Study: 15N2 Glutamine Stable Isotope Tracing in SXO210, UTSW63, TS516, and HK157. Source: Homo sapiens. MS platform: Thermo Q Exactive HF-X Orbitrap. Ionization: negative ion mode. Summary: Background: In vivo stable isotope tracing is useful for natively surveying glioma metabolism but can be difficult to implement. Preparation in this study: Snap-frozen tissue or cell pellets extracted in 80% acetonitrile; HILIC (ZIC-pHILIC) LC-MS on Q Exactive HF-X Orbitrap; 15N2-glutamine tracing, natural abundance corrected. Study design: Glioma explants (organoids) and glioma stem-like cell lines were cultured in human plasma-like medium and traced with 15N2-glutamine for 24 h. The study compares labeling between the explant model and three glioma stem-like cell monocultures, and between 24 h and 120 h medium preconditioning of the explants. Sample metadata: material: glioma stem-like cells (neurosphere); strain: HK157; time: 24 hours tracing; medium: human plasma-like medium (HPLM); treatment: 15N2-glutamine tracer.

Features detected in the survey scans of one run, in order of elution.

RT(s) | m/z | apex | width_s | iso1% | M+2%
685 | 119.011 | 4.7e4 | 19 | - | -
685 | 141.013 | 4.6e4 | 19 | - | -
686 | 286.916 | 8.5e4 | 79 | - | -
686 | 194.855 | 5.2e4 | 22 | - | -
686 | 109.040 | 3.6e4 | 8 | - | -
687 | 248.057 | 3.5e4 | 105 | - | -
688 | 280.957 | 4.0e4 | 88 | - | -
688 | 141.013 | 3.6e4 | 12 | - | -
689 | 161.959 | 2.3e5 | 12 | - | -
689 | 220.887 | 1.0e5 | 131 | - | -
689 | 168.949 | 9.8e4 | 19 | - | -
689 | 385.115 | 4.6e4 | 9 | - | -
689 | 174.947 | 4.1e4 | 32 | - | -
689 | 298.931 | 3.7e4 | 66 | - | -
691 | 188.970 | 1.7e5 | 13 | - | -
691 | 521.983 | 7.1e4 | 20 | - | -
691 | 522.980 | 4.3e4 | 18 | - | -
691 | 194.957 | 3.7e4 | 9 | - | -
691 | 374.920 | 3.6e4 | 26 | - | -
694 | 385.110 | 7.0e4 | 8 | - | -
694 | 141.048 | 4.7e4 | 26 | - | -
694 | 141.020 | 3.7e4 | 67 | - | -
695 | 96.970 | 3.8e5 | 192 | - | -
695 | 236.918 | 9.9e4 | 135 | - | -
695 | 116.951 | 6.8e4 | 25 | - | -
695 | 116.983 | 5.9e4 | 45 | - | -
695 | 259.920 | 3.7e4 | 47 | - | -
696 | 194.955 | 6.3e4 | 33 | - | -
696 | 173.000 | 3.6e4 | 23 | - | -
698 | 580.023 | 1.6e5 | 12 | 34 | -
698 | 200.912 | 4.1e4 | 18 | - | -
699 | 76.970 | 1.6e5 | 60 | - | -
699 | 579.027 | 1.4e5 | 14 | - | -
699 | 96.977 | 5.2e4 | 56 | - | -
699 | 601.009 | 4.3e4 | 8 | - | -
699 | 101.042 | 3.8e4 | 115 | - | -
699 | 403.992 | 3.7e4 | 11 | - | -
700 | 602.006 | 3.9e4 | 11 | - | -
701 | 203.021 | 2.0e5 | 78 | 11 | -
701 | 168.948 | 1.2e5 | 40 | - | -
701 | 384.831 | 7.8e4 | 83 | - | -
701 | 224.855 | 6.1e4 | 26 | - | -
702 | 156.991 | 7.4e5 | 11 | - | -
702 | 78.959 | 1.3e5 | 68 | - | -
702 | 146.966 | 5.0e4 | 36 | - | -
703 | 116.025 | 1.8e5 | 15 | - | -
703 | 158.970 | 9.5e4 | 230 | - | -
703 | 384.957 | 4.3e4 | 23 | - | -
703 | 119.037 | 4.0e4 | 12 | - | -
703 | 345.015 | 3.6e4 | 54 | - | -
705 | 168.985 | 8.6e4 | 23 | - | -
705 | 89.014 | 6.1e4 | 16 | - | -
705 | 143.991 | 4.6e4 | 68 | - | -
705 | 433.015 | 3.8e4 | 71 | - | -
706 | 384.959 | 7.5e4 | 30 | - | -
706 | 159.031 | 5.9e4 | 14 | - | -
707 | 185.118 | 3.8e4 | 123 | - | -
708 | 119.031 | 4.3e4 | 107 | - | -
709 | 99.926 | 5.4e4 | 42 | - | -
710 | 131.082 | 1.2e5 | 19 | - | -
710 | 213.085 | 5.4e4 | 15 | - | -
712 | 254.961 | 8.6e4 | 136 | - | -
712 | 99.009 | 5.0e4 | 27 | - | -
713 | 156.991 | 7.4e5 | 19 | - | -
713 | 230.032 | 5.3e4 | 29 | - | -
713 | 154.966 | 4.0e4 | 119 | - | -
715 | 99.006 | 5.0e5 | 46 | - | -
715 | 328.984 | 8.5e4 | 135 | - | -
717 | 141.048 | 4.8e4 | 36 | - | -
719 | 142.020 | 1.3e5 | 241 | - | -
719 | 102.064 | 1.0e5 | 342 | - | -
719 | 385.111 | 6.2e4 | 21 | - | -
719 | 119.059 | 4.7e4 | 21 | - | -
719 | 73.041 | 3.6e4 | 27 | - | -
720 | 100.985 | 1.2e5 | 242 | - | -
720 | 426.961 | 5.2e4 | 13 | - | -
720 | 99.020 | 4.1e4 | 101 | - | -
721 | 116.925 | 6.4e4 | 18 | - | -
721 | 194.911 | 5.6e4 | 7 | - | -
721 | 352.997 | 3.5e4 | 19 | - | -
722 | 224.856 | 7.7e4 | 23 | - | -
722 | 263.012 | 5.3e4 | 71 | - | -
723 | 168.985 | 8.9e4 | 41 | - | -
723 | 360.989 | 4.5e4 | 128 | - | -
723 | 157.994 | 3.8e4 | 48 | - | -
723 | 155.038 | 3.6e4 | 33 | - | -
724 | 99.926 | 1.2e5 | 9 | - | -
724 | 360.932 | 7.0e4 | 63 | - | -
724 | 352.858 | 4.8e4 | 21 | - | -
724 | 594.825 | 3.8e4 | 37 | - | -
726 | 134.894 | 3.9e5 | 11 | - | -
726 | 351.860 | 6.5e4 | 51 | - | -
726 | 119.037 | 4.0e4 | 21 | - | -
726 | 178.934 | 3.9e4 | 48 | - | -
727 | 114.934 | 5.2e5 | 6 | - | -
727 | 164.012 | 5.1e4 | 23 | - | -
727 | 236.887 | 4.5e4 | 27 | - | -
728 | 196.904 | 1.8e5 | 26 | - | -
728 | 99.926 | 1.3e5 | 18 | - | -
729 | 114.934 | 6.1e5 | 18 | - | -
